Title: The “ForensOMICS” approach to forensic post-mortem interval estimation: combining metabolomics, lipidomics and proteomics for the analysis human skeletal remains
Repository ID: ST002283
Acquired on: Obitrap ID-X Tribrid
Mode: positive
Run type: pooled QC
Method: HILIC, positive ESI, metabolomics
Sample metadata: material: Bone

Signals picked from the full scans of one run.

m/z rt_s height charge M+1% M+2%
298.139 163 7.8e4 - - -
443.272 163 6.8e4 - - -
278.147 163 6.5e4 - - -
357.238 163 5.2e4 - - -
257.222 164 3.4e5 1 15 -
239.138 164 8.7e4 - - -
155.154 164 8.6e4 - - -
167.117 164 5.6e4 - - -
212.118 164 1.7e5 - - -
170.969 164 8.3e4 - - -
140.070 164 6.4e4 - - -
257.149 165 1.9e5 - - -
255.133 165 1.2e5 - - -
481.363 165 8.9e4 - - -
286.175 165 6.5e4 - - -
349.248 165 6.0e4 - - -
330.165 165 1.7e5 - - -
260.221 165 1.1e5 - - -
366.227 165 9.2e4 - - -
497.357 165 8.8e4 - - -
356.279 165 7.1e4 - - -
623.868 165 5.4e4 - - -
267.206 165 5.2e4 - - -
245.069 166 2.8e5 - - -
409.269 166 2.6e5 1 25 -
199.107 166 2.2e5 - - -
431.311 166 2.2e5 - - -
173.460 166 2.0e5 - - -
153.065 166 1.6e5 - - -
220.096 166 1.5e5 - - -
166.086 166 1.4e5 - - -
196.107 166 9.8e4 - - -
812.503 166 8.5e4 - - -
355.258 166 8.0e4 - - -
328.266 166 7.7e4 - - -
128.070 166 6.9e4 - - -
242.113 166 6.7e4 - - -
398.203 166 6.5e4 - - -
254.113 166 5.9e4 - - -
789.610 166 5.6e4 - - -
209.128 166 5.3e4 - - -
252.159 167 3.4e5 - - -
120.080 167 1.1e5 - - -
209.091 167 6.5e4 - - -
185.128 167 1.2e5 - - -
173.091 167 1.1e5 - - -
216.133 167 1.0e5 - - -
150.127 167 7.9e4 - - -
427.388 168 2.9e5 1 27 -
449.623 168 1.6e5 3 76 -
323.232 168 1.5e5 - - -
357.176 168 1.4e5 - - -
227.138 168 1.2e5 - - -
526.430 168 1.0e5 - - -
907.561 168 9.2e4 - - -
813.004 168 8.7e4 - - -
638.971 168 8.5e4 - - -
744.581 168 8.5e4 - - -
844.082 168 8.0e4 - - -
924.135 168 7.7e4 - - -
478.314 168 7.0e4 - - -
773.615 168 6.8e4 - - -
602.942 168 6.5e4 - - -
441.233 168 6.5e4 - - -
713.008 168 6.1e4 - - -
607.762 168 5.8e4 - - -
427.254 168 5.2e4 - - -
726.522 168 3.6e5 - - -
216.195 168 3.4e5 - - -
238.143 168 3.1e5 - - -
259.164 168 2.3e5 - - -
513.887 168 2.1e5 - - -
646.467 168 2.0e5 - - -
799.555 168 2.0e5 - - -
491.373 168 2.0e5 - - -
303.202 168 1.7e5 - - -
533.716 168 1.6e5 - - -
458.623 168 1.6e5 3 89 -
349.183 168 1.6e5 - - -
438.378 168 1.5e5 - - -
539.382 168 1.4e5 - - -
705.010 168 1.4e5 - - -
640.534 168 1.3e5 - - -
116.070 168 1.3e5 - - -
568.398 168 1.2e5 - - -
616.957 168 1.2e5 - - -
173.128 168 1.2e5 - - -
749.036 168 1.2e5 - - -
310.237 168 1.2e5 - - -
185.091 168 1.1e5 - - -
473.632 168 1.1e5 - - -
413.239 168 1.1e5 - - -
279.131 168 1.1e5 - - -
500.357 168 1.1e5 - - -
836.586 168 1.0e5 2 52 -
379.158 168 1.0e5 - - -
167.106 168 9.8e4 - - -
290.207 168 9.6e4 - - -
483.877 168 9.6e4 - - -
964.711 168 9.4e4 1 77 -
285.228 168 9.3e4 - - -
250.179 168 9.3e4 - - -
508.456 168 9.3e4 - - -
416.213 168 9.2e4 - - -
169.097 168 9.2e4 - - -
660.984 168 9.1e4 - - -
636.779 168 8.8e4 - - -
861.667 168 8.7e4 - - -
700.555 168 8.5e4 - - -
804.488 168 8.3e4 1 66 -
596.508 168 8.3e4 - - -
278.174 168 8.2e4 - - -
534.385 168 8.1e4 - - -
171.112 168 8.0e4 - - -
266.174 168 7.8e4 - - -
486.291 168 7.6e4 - - -
865.593 168 7.6e4 - - -
198.123 168 6.9e4 - - -
251.184 168 6.9e4 - - -
556.440 168 6.9e4 - - -
729.589 168 6.9e4 - - -
612.759 168 6.8e4 - - -
666.129 168 6.8e4 - - -
722.508 168 6.4e4 - - -
381.274 168 6.4e4 - - -
305.156 168 6.3e4 - - -
327.381 168 6.1e4 - - -
111.091 168 5.8e4 - - -
822.572 168 5.7e4 - - -
166.122 168 5.5e4 - - -
197.091 169 1.4e5 - - -
281.146 169 5.3e4 - - -
242.149 169 1.5e5 - - -
103.955 169 8.2e4 - - -
125.071 169 7.6e4 - - -
384.295 169 5.9e4 - - -
408.368 169 5.7e4 - - -
494.810 170 3.5e5 - - -
732.961 170 1.8e5 - - -
327.007 170 1.2e5 - - -
473.298 170 1.2e5 - - -
210.123 170 1.1e5 - - -
228.133 171 3.0e5 1 16 -
243.206 171 1.9e5 - - -
410.170 171 1.9e5 - - -
487.973 171 1.3e5 3 65 -
507.243 171 1.2e5 - - -
244.190 171 1.0e5 - - -
341.243 171 9.4e4 - - -
282.143 171 8.1e4 - - -
138.054 171 7.0e4 - - -
417.295 171 5.8e4 - - -
256.153 171 5.4e4 - - -
250.115 171 1.2e5 - - -
280.126 171 9.2e4 - - -
258.144 171 6.4e4 - - -
212.139 171 6.0e4 - - -
204.122 172 1.0e5 - - -
301.186 172 7.6e4 - - -
224.100 172 6.1e4 - - -
296.122 172 5.2e4 - - -
238.115 172 2.5e5 - - -
323.168 172 1.7e5 - - -
509.327 172 1.5e5 - - -
754.973 172 1.3e5 - - -
219.174 172 8.7e4 - - -
338.168 172 6.4e4 - - -
314.268 173 3.3e5 - - -
284.160 173 1.7e5 - - -
358.294 173 1.7e5 - - -
517.325 173 9.2e4 - - -
198.123 173 7.5e4 - - -
735.021 173 6.7e4 - - -
471.291 173 6.7e4 - - -
468.388 173 6.2e4 - - -
463.216 173 5.3e4 - - -
276.154 173 9.3e4 - - -
142.049 173 7.1e4 - - -
454.265 173 5.6e4 - - -
173.460 174 1.9e5 - - -
172.096 174 1.5e5 - - -
199.071 174 1.3e5 - - -
174.112 174 1.2e5 - - -
184.107 174 1.1e5 - - -
114.054 174 9.4e4 - - -
800.558 174 7.5e4 - - -
269.052 174 6.7e4 - - -
539.012 174 6.4e4 - - -
208.132 174 5.7e4 - - -
538.678 175 3.0e5 - - -
798.999 175 2.7e5 - - -
327.227 175 2.6e5 - - -
652.409 175 2.6e5 - - -
792.560 175 2.4e5 - - -
300.289 175 2.4e5 - - -
399.357 175 2.3e5 1 23 -
236.164 175 2.2e5 - - -
948.716 175 2.1e5 - - -
433.283 175 2.1e5 - - -
696.435 175 1.7e5 1 32 -
